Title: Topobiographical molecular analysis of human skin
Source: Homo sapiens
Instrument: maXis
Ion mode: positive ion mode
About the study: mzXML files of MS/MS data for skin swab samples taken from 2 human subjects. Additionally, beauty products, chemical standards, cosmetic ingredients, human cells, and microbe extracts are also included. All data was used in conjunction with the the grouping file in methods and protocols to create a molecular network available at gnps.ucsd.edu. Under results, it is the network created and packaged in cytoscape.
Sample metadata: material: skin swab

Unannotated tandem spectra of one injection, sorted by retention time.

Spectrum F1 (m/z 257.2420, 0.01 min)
{(239.127,999)|(163.076,972)|(117.088,916)|(201.181,833)|(195.923,777)|(108.088,722)|(164.083,722)|(237.220,694)|(99.078,666)|(125.063,666)|(215.197,666)|(159.136,638)|(213.959,638)|(135.116,611)|(143.104,583)|(195.177,583)|(219.206,583)|(239.233,583)|(112.992,555)|(195.049,555)|(195.105,555)|(236.938,555)}

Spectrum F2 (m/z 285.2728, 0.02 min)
{(248.247,999)|(283.266,883)|(109.097,674)|(111.110,627)|(201.183,604)|(181.169,581)|(229.229,581)|(267.137,581)|(215.203,558)|(219.197,558)|(247.245,535)|(249.221,535)|(280.180,535)|(143.104,511)|(187.168,511)|(269.260,511)|(121.098,488)|(153.128,488)|(103.070,465)|(163.073,465)|(243.219,465)|(243.939,465)}

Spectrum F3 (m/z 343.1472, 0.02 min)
{(163.075,999)|(105.032,268)|(164.079,192)|(106.037,76)|(163.011,48)|(281.243,45)|(149.059,43)|(300.989,40)|(147.959,38)|(239.033,38)|(303.925,38)|(313.207,38)|(104.886,36)|(341.059,36)|(215.016,33)}

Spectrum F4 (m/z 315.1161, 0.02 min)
{(149.060,999)|(150.063,478)|(105.032,312)|(106.036,103)|(159.119,66)|(283.140,61)|(243.877,58)|(257.149,58)|(296.087,58)|(297.108,58)|(253.252,55)|(291.894,55)|(293.023,55)|(185.000,53)|(313.309,53)|(131.107,50)}

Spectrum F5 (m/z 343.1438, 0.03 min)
{(163.074,999)|(105.033,270)|(164.076,135)|(186.963,38)|(205.065,34)|(305.212,34)|(106.036,30)|(146.066,30)|(323.337,30)}

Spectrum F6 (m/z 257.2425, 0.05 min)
{(237.227,999)|(163.074,890)|(103.075,794)|(145.122,520)|(205.198,424)|(219.207,383)|(241.013,383)|(89.058,369)|(153.128,356)|(177.163,356)|(101.067,342)|(97.991,329)|(129.054,329)|(193.085,329)|(221.040,329)|(97.100,315)|(117.090,315)|(201.180,315)|(206.185,315)|(239.079,315)|(254.938,315)|(130.095,301)}

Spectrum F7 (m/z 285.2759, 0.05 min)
{(285.278,999)|(247.244,95)|(109.100,56)|(141.161,52)|(223.236,52)|(215.210,50)|(163.146,46)|(121.087,44)|(135.115,44)|(187.169,44)|(245.008,44)|(251.240,44)|(133.115,43)|(126.090,41)|(261.241,41)|(283.163,41)|(102.069,39)|(122.106,39)|(179.003,39)|(195.170,39)|(267.264,39)|(121.102,37)}

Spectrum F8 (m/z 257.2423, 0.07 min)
{(103.076,999)|(163.074,670)|(239.233,670)|(159.137,461)|(145.118,417)|(164.085,318)|(126.104,307)|(131.107,307)|(231.929,307)|(91.052,296)|(208.946,296)|(117.095,285)|(163.005,285)|(255.227,285)|(93.073,274)|(135.118,274)|(149.134,274)|(198.871,274)|(97.066,263)|(139.109,263)|(153.130,263)|(173.146,263)}

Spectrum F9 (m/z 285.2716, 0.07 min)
{(247.240,999)|(283.150,615)|(131.000,518)|(143.107,518)|(251.077,500)|(101.061,461)|(177.143,461)|(195.171,461)|(117.091,442)|(129.088,442)|(135.102,442)|(153.127,442)|(249.180,442)|(118.093,423)|(229.219,423)|(121.102,403)|(200.169,403)|(201.176,403)|(226.219,403)|(167.138,384)|(205.184,384)|(216.204,384)}

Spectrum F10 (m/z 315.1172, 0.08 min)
{(149.059,999)|(105.033,280)|(150.062,230)|(275.042,51)|(259.978,47)|(285.224,47)|(262.079,45)|(295.082,45)|(216.017,43)|(106.036,41)|(150.085,41)|(253.252,41)|(291.059,41)|(312.905,40)|(313.260,38)|(313.312,30)}

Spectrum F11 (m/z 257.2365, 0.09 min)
{(163.075,999)|(129.100,569)|(219.209,500)|(163.124,465)|(254.953,465)|(141.090,448)|(201.184,414)|(103.077,396)|(239.045,396)|(241.199,396)|(163.162,362)|(125.097,345)|(171.132,345)|(187.150,345)|(213.954,345)|(175.095,327)|(233.210,327)|(243.132,327)|(237.223,293)|(237.946,293)|(213.920,224)}

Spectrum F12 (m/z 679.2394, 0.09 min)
{(365.134,999)|(337.103,500)|(366.139,275)|(338.103,153)|(367.143,106)|(339.105,85)|(214.891,61)|(403.801,56)|(283.029,54)|(234.082,52)|(313.200,49)|(267.150,47)|(269.864,47)|(276.026,47)|(385.901,47)|(407.388,47)|(484.129,45)|(309.277,33)}

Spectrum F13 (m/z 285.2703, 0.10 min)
{(171.133,999)|(266.259,999)|(243.231,945)|(117.092,917)|(103.078,891)|(248.245,837)|(213.073,783)|(157.122,648)|(195.175,648)|(267.234,648)|(167.143,621)|(173.156,621)|(138.982,594)|(205.193,594)|(123.110,567)|(159.134,567)|(253.182,567)|(95.086,540)|(125.094,540)|(149.061,540)|(196.916,540)|(201.191,540)}

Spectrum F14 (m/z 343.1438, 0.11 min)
{(163.075,999)|(105.033,547)|(164.077,183)|(106.034,79)|(225.150,60)|(104.931,48)|(164.871,44)|(163.106,42)|(313.204,40)|(165.077,38)|(258.244,38)|(301.144,38)|(163.025,36)}

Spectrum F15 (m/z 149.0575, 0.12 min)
{(149.060,999)|(105.033,214)|(132.001,82)|(133.051,57)|(106.037,49)|(131.927,49)|(130.005,46)|(107.084,44)|(128.944,42)|(147.116,42)}

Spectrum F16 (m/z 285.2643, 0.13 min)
{(247.239,999)|(122.106,535)|(144.055,464)|(143.102,446)|(225.219,428)|(243.224,428)|(248.244,428)|(145.124,411)|(163.155,411)|(267.199,411)|(135.116,393)|(159.154,393)|(165.163,393)|(207.100,393)|(253.062,393)|(201.197,375)|(223.206,375)|(247.883,375)|(93.065,357)|(113.129,357)|(173.144,357)|(177.167,357)}

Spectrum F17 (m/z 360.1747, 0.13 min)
{(163.074,999)|(105.033,340)|(164.077,146)|(343.156,99)|(342.245,47)|(356.902,47)|(324.203,39)|(106.037,37)|(297.210,37)|(336.138,35)}

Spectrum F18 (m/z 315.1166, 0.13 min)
{(149.058,999)|(105.033,306)|(150.063,211)|(106.035,97)|(137.104,56)|(151.063,56)|(257.187,52)|(268.158,50)|(111.127,47)|(274.146,45)|(290.273,45)}

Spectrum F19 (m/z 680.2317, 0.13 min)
{(365.134,999)|(337.105,610)|(338.104,275)|(367.142,171)|(366.137,103)|(434.047,96)|(417.084,82)|(404.828,75)|(587.964,75)|(293.323,71)|(337.174,68)|(243.097,64)|(339.113,54)}

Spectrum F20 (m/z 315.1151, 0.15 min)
{(149.059,999)|(105.032,229)|(306.885,60)|(93.071,58)|(295.930,54)|(119.087,52)|(313.105,52)|(177.093,49)|(106.036,47)|(255.932,47)|(151.063,45)|(184.946,45)|(313.211,45)|(193.082,43)|(291.877,43)|(299.219,43)|(150.062,36)|(313.307,36)}

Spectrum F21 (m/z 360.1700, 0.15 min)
{(163.074,999)|(105.033,237)|(164.078,129)|(343.154,69)|(261.111,49)|(205.119,43)|(296.190,42)|(344.157,42)|(357.439,42)|(95.088,40)|(106.017,40)|(149.015,40)|(185.013,36)|(280.999,36)|(318.859,36)|(301.106,34)}

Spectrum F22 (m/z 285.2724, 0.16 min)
{(202.185,999)|(201.183,913)|(265.248,827)|(137.132,603)|(167.142,569)|(109.097,551)|(239.150,551)|(101.059,500)|(187.164,500)|(196.192,500)|(209.190,500)|(149.131,465)|(232.203,448)|(283.275,448)|(153.125,430)|(121.098,413)|(135.117,413)|(145.133,413)|(229.219,413)|(267.943,413)|(208.122,396)|(103.073,379)}

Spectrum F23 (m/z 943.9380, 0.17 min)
{(754.654,999)|(716.162,799)|(682.941,766)|(839.091,766)|(706.247,666)|(826.149,666)|(741.863,633)}

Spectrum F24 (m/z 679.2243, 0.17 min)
{(365.134,999)|(337.102,413)|(366.136,329)|(338.101,106)|(460.031,88)|(165.983,78)|(353.074,72)|(531.133,72)|(409.019,66)|(548.482,66)|(571.953,66)|(341.231,63)|(637.547,63)|(105.035,60)|(367.138,56)|(339.117,41)}

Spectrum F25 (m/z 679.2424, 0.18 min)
{(365.134,999)|(337.105,593)|(366.137,298)|(338.108,134)|(660.144,62)|(169.019,51)|(308.926,51)|(339.108,51)|(235.108,49)|(316.870,49)|(542.904,49)|(568.924,49)|(578.079,49)|(589.421,49)|(653.504,49)|(365.217,47)|(581.905,47)|(636.268,47)|(376.843,45)|(243.095,42)|(383.826,42)|(439.223,42)}

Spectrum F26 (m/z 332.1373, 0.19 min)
{(149.059,999)|(105.033,218)|(150.061,213)|(315.122,80)|(295.195,61)|(316.269,55)|(297.931,49)|(307.994,46)|(314.193,46)|(325.131,46)|(151.061,42)|(313.211,42)|(165.021,40)|(227.057,40)}

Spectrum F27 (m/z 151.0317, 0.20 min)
{(110.008,999)|(128.019,955)|(111.009,226)|(130.016,187)|(147.029,170)|(129.018,166)|(146.029,145)|(112.006,135)|(149.058,81)|(151.034,80)|(105.035,43)|(114.987,43)|(148.025,40)}

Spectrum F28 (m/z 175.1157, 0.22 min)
{(175.118,999)|(159.076,414)|(130.097,57)|(116.070,53)|(158.091,48)|(113.070,41)|(160.078,27)|(162.026,21)|(144.012,19)|(115.085,17)|(112.087,14)}

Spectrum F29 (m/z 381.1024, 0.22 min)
{(203.052,999)|(204.056,68)|(294.068,49)|(200.038,42)|(198.084,30)}

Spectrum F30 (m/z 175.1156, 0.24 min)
{(159.076,999)|(175.118,736)|(113.071,104)|(116.069,77)|(160.078,57)|(173.090,51)|(114.054,40)|(130.095,39)|(158.092,34)}

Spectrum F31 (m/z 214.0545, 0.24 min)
{(214.058,999)|(110.072,206)|(212.093,138)|(116.068,96)|(152.031,92)|(130.049,81)|(192.999,77)|(172.088,67)|(193.049,60)|(134.062,58)|(184.022,56)|(120.850,54)|(121.036,52)|(125.010,52)|(174.037,52)|(186.003,52)|(211.055,52)|(194.041,50)|(203.049,50)|(153.061,48)|(93.050,46)|(138.055,46)}

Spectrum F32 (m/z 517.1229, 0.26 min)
{(517.130,999)|(515.169,59)|(176.103,41)|(336.081,28)|(381.109,27)|(159.074,25)|(265.141,21)|(132.100,18)|(207.045,15)|(207.138,15)|(515.217,15)|(385.086,14)|(325.077,13)|(410.065,13)|(179.079,12)|(294.059,12)|(335.062,12)|(337.041,12)|(337.109,12)|(392.094,12)|(396.110,12)|(410.097,12)}

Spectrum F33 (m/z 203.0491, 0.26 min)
{(203.052,999)|(188.070,323)|(118.064,124)|(146.060,89)|(155.057,39)|(161.027,33)|(143.074,31)|(144.080,29)|(130.049,26)|(117.056,25)|(132.104,25)|(142.056,24)|(201.115,24)|(192.056,21)|(187.090,21)|(123.041,18)|(141.104,18)|(191.054,18)|(193.041,18)|(184.030,17)|(197.064,17)|(143.049,17)}

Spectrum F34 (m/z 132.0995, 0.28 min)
{(132.101,999)|(130.049,237)|(116.071,164)|(130.159,114)|(130.087,91)|(116.034,58)|(113.093,45)|(115.086,45)|(112.087,42)|(86.094,36)|(115.054,25)|(117.064,25)|(114.089,24)|(97.074,23)|(113.072,23)|(118.950,22)|(123.035,21)|(114.055,20)|(128.020,20)|(102.058,19)|(129.039,19)}

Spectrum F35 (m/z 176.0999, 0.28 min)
{(159.076,999)|(176.103,327)|(113.071,85)|(160.078,57)|(130.097,36)}

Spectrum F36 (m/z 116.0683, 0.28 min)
{(116.070,999)|(114.066,31)|(99.007,13)|(113.066,12)|(91.054,12)|(109.122,12)|(114.023,12)|(114.093,11)}

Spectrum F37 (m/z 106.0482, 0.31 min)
{(106.049,999)|(104.106,798)|(93.059,39)}

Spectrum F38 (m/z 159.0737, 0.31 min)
{(159.076,999)|(113.071,407)|(157.080,321)|(114.054,277)|(141.090,112)|(115.085,80)|(116.070,73)|(111.071,64)|(141.064,62)|(125.061,55)|(114.079,45)|(110.019,42)|(135.056,42)|(149.076,42)|(116.092,41)|(100.074,39)|(115.017,39)|(120.065,37)|(105.069,36)|(115.043,36)|(102.087,34)|(110.072,34)}

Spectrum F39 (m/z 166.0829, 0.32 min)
{(120.081,999)|(166.086,487)|(103.053,158)|(121.084,110)|(123.043,89)|(149.058,52)|(149.119,50)|(147.041,48)|(109.061,38)|(164.078,38)|(149.028,36)|(118.066,36)|(131.051,35)|(91.054,33)}

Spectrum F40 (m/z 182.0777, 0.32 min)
{(165.054,999)|(182.080,997)|(136.075,859)|(123.044,314)|(119.049,256)|(166.057,252)|(91.054,183)|(165.089,129)|(95.048,114)|(120.064,103)|(107.048,87)|(180.103,85)|(145.049,69)|(171.072,69)|(123.086,67)|(103.055,62)|(108.020,60)|(111.043,60)|(140.029,60)|(166.093,58)|(95.014,56)|(136.040,56)}

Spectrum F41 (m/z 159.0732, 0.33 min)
{(159.075,999)|(113.071,681)|(157.081,254)|(115.086,192)|(114.054,181)|(111.072,163)|(141.093,110)|(142.050,97)|(116.070,84)|(128.028,68)|(141.066,66)|(148.019,64)|(94.049,62)|(120.082,62)|(130.068,62)|(132.083,57)|(137.022,57)|(101.005,55)|(121.054,55)|(113.960,53)|(139.036,53)|(101.063,51)}

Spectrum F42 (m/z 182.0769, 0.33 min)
{(165.053,999)|(136.075,831)|(182.081,625)|(123.044,411)|(119.049,346)|(91.054,138)|(95.050,131)|(166.055,131)|(137.078,106)|(165.092,106)|(147.042,85)|(125.061,74)|(123.085,62)|(85.892,60)|(92.057,60)|(170.008,60)|(155.108,58)|(116.974,55)|(130.052,55)|(141.091,55)|(160.063,55)|(110.036,53)}

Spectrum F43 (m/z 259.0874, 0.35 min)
{(257.245,999)|(130.049,778)|(132.101,202)|(257.134,140)|(158.080,91)|(197.017,88)|(219.016,88)|(124.087,85)|(131.053,81)|(154.017,81)|(177.148,81)|(220.013,81)|(95.024,78)|(114.134,78)|(161.043,78)|(214.035,78)|(171.106,75)|(140.043,72)|(163.058,72)|(130.086,68)|(139.108,68)|(152.032,68)}

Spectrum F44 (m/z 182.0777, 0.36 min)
{(136.075,999)|(165.053,900)|(182.080,649)|(119.047,343)|(123.044,281)|(95.046,222)|(130.054,164)|(147.041,146)|(91.054,142)|(166.056,142)|(96.052,109)|(137.060,102)|(111.046,95)|(120.065,91)|(124.045,91)|(162.064,91)|(172.013,91)|(113.966,87)|(167.067,87)|(137.080,84)|(165.006,84)|(143.967,80)}

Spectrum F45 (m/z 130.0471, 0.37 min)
{(130.049,999)|(113.960,23)|(113.057,14)|(116.068,14)|(119.018,12)|(128.104,12)|(128.022,12)|(113.030,11)|(114.055,11)}

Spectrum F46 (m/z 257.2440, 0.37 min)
{(257.247,999)|(130.049,699)|(103.075,108)|(179.985,101)|(97.992,94)|(117.091,91)|(212.065,91)|(105.030,87)|(139.049,87)|(145.028,87)|(245.071,87)|(98.063,84)|(130.979,84)|(136.121,84)|(184.030,84)|(222.073,84)|(93.075,80)|(95.057,80)|(139.994,80)|(158.999,80)|(159.064,80)|(190.064,80)}

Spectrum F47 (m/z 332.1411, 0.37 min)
{(149.059,999)|(203.051,194)|(105.033,158)|(285.278,141)|(150.064,125)|(315.120,99)|(132.102,56)|(171.098,43)|(131.072,42)|(145.054,39)|(166.032,39)|(177.081,37)|(189.065,37)|(304.285,37)|(135.047,36)|(153.095,36)|(287.114,36)|(200.056,34)|(120.065,33)|(159.076,33)|(307.247,33)|(146.061,32)}

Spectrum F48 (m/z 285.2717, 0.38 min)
{(270.106,999)|(159.137,961)|(103.076,884)|(106.049,864)|(157.084,845)|(149.130,788)|(123.114,768)|(130.049,768)|(156.077,711)|(209.188,711)|(257.243,672)|(266.260,615)|(155.067,595)|(166.088,576)|(167.141,576)|(97.068,538)|(142.001,538)|(179.181,538)|(195.168,538)|(271.109,538)|(183.069,519)|(196.080,519)}

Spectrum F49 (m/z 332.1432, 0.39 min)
{(149.059,999)|(105.032,185)|(285.279,120)|(130.050,109)|(315.119,98)|(150.060,92)|(303.286,90)|(203.051,89)|(205.098,59)|(132.100,56)|(203.094,48)|(206.097,48)|(261.050,44)|(316.139,42)|(114.985,41)|(135.097,41)|(116.071,39)|(146.061,39)|(156.077,39)|(184.978,39)|(309.048,39)|(106.035,37)}

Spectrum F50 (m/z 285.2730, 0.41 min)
{(285.276,999)|(270.106,131)|(103.072,75)|(196.178,75)|(95.090,72)|(116.081,72)|(240.017,72)|(217.082,70)|(257.245,67)|(93.073,64)|(125.061,64)|(134.975,64)|(186.001,64)|(210.022,61)|(211.107,61)|(229.215,61)|(117.088,58)|(137.122,58)|(139.054,58)|(158.045,58)|(159.134,58)|(163.986,58)}

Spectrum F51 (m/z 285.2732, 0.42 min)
{(285.277,999)|(152.056,116)|(283.147,116)|(125.096,106)|(130.051,79)|(173.153,77)|(157.082,71)|(257.248,67)|(121.100,61)|(201.182,57)|(203.091,57)|(199.107,55)|(97.066,53)|(142.940,53)|(149.136,53)|(129.048,51)|(139.113,51)|(159.061,51)|(186.170,51)|(237.221,51)|(265.210,51)|(283.124,51)}

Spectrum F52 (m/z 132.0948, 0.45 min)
{(130.050,999)|(130.160,709)|(113.966,312)|(96.993,247)}

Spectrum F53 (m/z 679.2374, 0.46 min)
{(365.134,999)|(337.104,853)|(366.134,248)|(106.033,77)|(338.107,73)|(243.095,51)|(603.755,51)|(501.656,49)|(561.686,49)|(400.193,47)|(523.872,47)|(535.490,45)|(648.031,45)|(212.983,43)|(268.122,43)|(331.058,43)|(367.950,43)|(377.983,43)|(277.097,41)|(545.952,41)|(164.083,39)|(249.096,39)}

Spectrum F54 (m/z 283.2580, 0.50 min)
{(265.253,999)|(247.242,541)|(283.262,513)|(201.184,504)|(152.058,394)|(185.150,367)|(281.140,367)|(281.101,339)|(163.147,330)|(209.185,330)|(149.133,257)|(153.127,257)|(251.155,257)|(153.053,247)|(227.117,247)|(243.036,247)|(266.259,247)|(198.068,238)|(209.119,238)|(251.089,238)|(211.090,229)|(215.200,229)}

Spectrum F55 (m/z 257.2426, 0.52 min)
{(257.247,999)|(239.134,116)|(163.076,85)|(215.193,79)|(187.167,53)|(196.214,41)|(169.055,38)|(220.216,38)|(255.017,38)|(117.088,35)|(142.131,35)|(157.004,35)|(196.975,35)|(201.181,35)|(238.078,35)|(243.213,35)|(131.106,33)|(174.982,33)|(183.004,33)|(197.078,33)|(211.937,33)|(214.041,33)}

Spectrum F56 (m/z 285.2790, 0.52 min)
{(285.278,999)|(171.101,92)|(139.111,77)|(265.249,77)|(133.092,70)|(267.111,61)|(186.946,59)|(136.915,57)|(178.920,57)|(121.100,53)|(201.177,53)|(217.053,53)|(283.154,53)|(130.157,50)|(90.948,48)|(152.051,48)|(243.995,48)|(282.999,48)|(155.104,46)|(175.066,46)|(215.187,46)|(225.111,46)}

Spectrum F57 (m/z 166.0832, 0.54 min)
{(120.080,999)|(166.085,610)|(103.052,145)|(121.085,108)|(131.048,84)|(145.030,54)|(93.068,51)|(105.059,47)|(107.053,45)|(108.043,41)|(109.029,39)|(146.069,39)|(108.006,38)|(149.062,36)|(132.030,35)|(164.111,35)|(95.088,33)|(154.059,32)|(130.093,30)|(161.046,30)}

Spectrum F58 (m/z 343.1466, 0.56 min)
{(163.074,999)|(105.033,569)|(164.078,187)|(106.038,113)|(165.077,110)|(166.085,65)|(317.128,62)|(343.144,60)|(181.046,58)|(191.016,58)|(231.020,58)|(285.281,58)|(331.213,58)|(117.015,53)|(185.043,53)|(182.969,50)|(195.021,50)|(314.017,50)|(272.102,48)|(149.092,46)|(183.098,46)|(341.265,36)}

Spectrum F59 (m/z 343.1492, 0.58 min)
{(163.075,999)|(105.033,460)|(164.077,135)|(183.095,79)|(135.049,74)|(287.104,64)|(282.006,61)|(121.102,59)|(176.109,59)|(201.152,59)|(250.953,59)|(106.038,56)|(215.022,56)|(110.071,54)|(208.022,54)|(301.127,54)|(163.050,51)|(274.146,51)|(310.041,51)|(157.079,49)|(247.044,49)}

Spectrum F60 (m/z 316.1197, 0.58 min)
{(149.059,999)|(105.033,242)|(150.063,163)|(275.025,46)|(245.049,41)|(279.059,41)|(239.239,39)|(299.033,37)|(305.135,37)|(135.079,36)|(171.007,36)|(177.089,36)|(281.126,36)|(106.033,34)|(139.078,34)|(151.075,34)|(185.128,34)|(299.177,34)|(149.102,33)|(227.021,33)|(296.083,33)|(314.168,33)}

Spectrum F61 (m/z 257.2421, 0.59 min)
{(257.246,999)|(173.152,153)|(163.072,55)|(187.164,52)|(103.075,50)|(117.090,46)|(215.200,44)|(219.205,44)|(227.141,37)|(159.142,34)|(111.123,32)|(142.086,32)|(106.035,31)|(163.096,31)|(124.122,30)|(177.948,30)|(185.898,30)|(236.938,30)|(123.046,29)|(237.218,29)|(177.164,27)|(181.158,27)}

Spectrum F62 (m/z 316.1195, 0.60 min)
{(149.060,999)|(150.064,284)|(105.032,261)|(116.008,60)|(149.010,60)|(151.031,60)|(151.063,51)|(154.941,51)|(220.910,51)|(155.038,49)|(166.090,46)|(177.092,46)|(211.093,46)|(259.070,46)|(171.093,44)|(281.252,44)|(287.124,44)|(314.313,39)}

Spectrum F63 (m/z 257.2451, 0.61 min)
{(257.246,999)|(163.075,66)|(129.090,53)|(187.169,53)|(103.075,49)|(117.092,49)|(239.141,47)|(159.136,40)|(147.053,37)|(196.083,34)|(97.101,32)|(208.088,32)|(111.079,31)|(203.173,31)|(243.151,31)|(145.128,30)|(173.158,30)|(241.026,30)|(255.079,30)|(113.064,28)|(127.077,27)|(136.121,27)}
